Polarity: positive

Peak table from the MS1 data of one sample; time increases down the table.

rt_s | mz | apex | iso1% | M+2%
50 | 754.667 | 1.0e2 | - | -
50 | 770.646 | 9.6e1 | - | -
50 | 1048.485 | 9.6e1 | - | -
50 | 729.651 | 9.2e1 | - | -
50 | 630.693 | 8.8e1 | - | -
50 | 830.603 | 8.3e1 | - | -
50 | 426.790 | 6.1e1 | - | -
50 | 310.904 | 5.5e1 | - | -
50 | 185.030 | 1.2e2 | - | -
50 | 616.647 | 3.6e1 | - | -
51 | 270.200 | 9.3e1 | - | -
51 | 627.765 | 7.8e1 | - | -
51 | 930.640 | 6.2e1 | - | -
51 | 281.044 | 4.2e1 | - | -
51 | 131.054 | 3.4e1 | - | -
51 | 105.111 | 1.2e2 | - | -
51 | 628.692 | 1.1e2 | - | -
51 | 214.056 | 1.1e2 | - | -
51 | 102.054 | 1.0e2 | - | -
51 | 425.864 | 7.7e1 | - | -
51 | 324.918 | 7.7e1 | - | -
51 | 829.677 | 7.3e1 | - | -
51 | 932.626 | 5.1e1 | - | -
51 | 223.972 | 4.7e1 | - | -
52 | 219.024 | 1.3e2 | - | -
52 | 249.037 | 7.5e1 | - | -
52 | 526.817 | 7.2e1 | - | -
52 | 382.962 | 5.4e1 | - | -
53 | 313.793 | 4.2e1 | - | -
54 | 293.060 | 5.5e1 | - | -
54 | 176.103 | 3.6e1 | - | -
54 | 323.070 | 1.1e2 | - | -
54 | 427.074 | 6.5e1 | - | -
55 | 448.164 | 4.3e1 | - | -
55 | 127.039 | 3.9e1 | - | -
55 | 501.952 | 9.0e1 | - | -
55 | 384.072 | 7.3e1 | - | -
55 | 616.910 | 5.1e1 | - | -
55 | 652.227 | 4.1e1 | - | -
56 | 210.938 | 4.5e1 | - | -
56 | 576.956 | 4.1e1 | - | -
57 | 337.086 | 1.2e2 | - | -
57 | 517.955 | 5.7e1 | - | -
57 | 344.075 | 4.8e1 | - | -
57 | 631.999 | 3.7e1 | - | -
57 | 141.017 | 9.1e1 | - | -
57 | 134.045 | 6.2e1 | - | -
57 | 306.995 | 5.4e1 | - | -
57 | 784.084 | 4.6e1 | - | -
57 | 307.077 | 3.7e1 | - | -
57 | 623.053 | 3.5e1 | - | -
58 | 783.091 | 1.2e2 | - | -
58 | 745.127 | 9.4e1 | - | -
58 | 179.049 | 6.4e1 | - | -
58 | 974.961 | 3.5e1 | - | -
58 | 685.141 | 3.4e1 | - | -
58 | 438.054 | 7.7e1 | - | -
58 | 462.176 | 6.9e1 | - | -
58 | 182.029 | 6.6e1 | - | -
58 | 555.129 | 6.5e1 | - | -
58 | 505.147 | 6.1e1 | - | -
58 | 460.199 | 5.9e1 | - | -
58 | 899.035 | 5.3e1 | - | -
58 | 332.130 | 5.0e1 | - | -
58 | 610.027 | 5.0e1 | - | -
58 | 919.060 | 4.7e1 | - | -
58 | 930.999 | 4.3e1 | - | -
58 | 249.033 | 3.8e1 | - | -
58 | 159.073 | 3.4e1 | - | -
59 | 836.088 | 1.3e2 | 42 | 69
59 | 935.021 | 1.2e2 | 57 | 87
59 | 804.132 | 1.1e2 | - | -
59 | 834.085 | 1.1e2 | - | -
59 | 913.054 | 1.1e2 | - | -
59 | 952.992 | 1.1e2 | - | -
59 | 490.170 | 9.7e1 | - | -
59 | 557.112 | 9.0e1 | 30 | -
59 | 244.089 | 7.3e1 | - | -
59 | 966.972 | 7.1e1 | - | -
59 | 664.117 | 7.1e1 | - | -
59 | 571.078 | 7.0e1 | - | -
59 | 348.062 | 7.0e1 | - | -
59 | 553.108 | 6.7e1 | - | -
59 | 833.091 | 6.2e1 | - | -
59 | 380.075 | 5.6e1 | - | -
59 | 377.044 | 5.5e1 | - | -
59 | 915.047 | 5.4e1 | - | -
59 | 921.024 | 5.3e1 | - | -
59 | 971.984 | 4.9e1 | - | -
59 | 132.048 | 4.9e1 | - | -
59 | 184.073 | 4.7e1 | - | -
59 | 545.117 | 4.5e1 | - | -
59 | 795.145 | 3.8e1 | - | -
59 | 922.990 | 3.4e1 | - | -
59 | 980.164 | 3.3e1 | - | -
59 | 493.972 | 1.2e2 | - | -
59 | 970.969 | 1.1e2 | - | -
59 | 939.005 | 5.4e1 | 57 | -
59 | 184.017 | 4.6e1 | - | -
59 | 921.004 | 4.5e1 | - | -
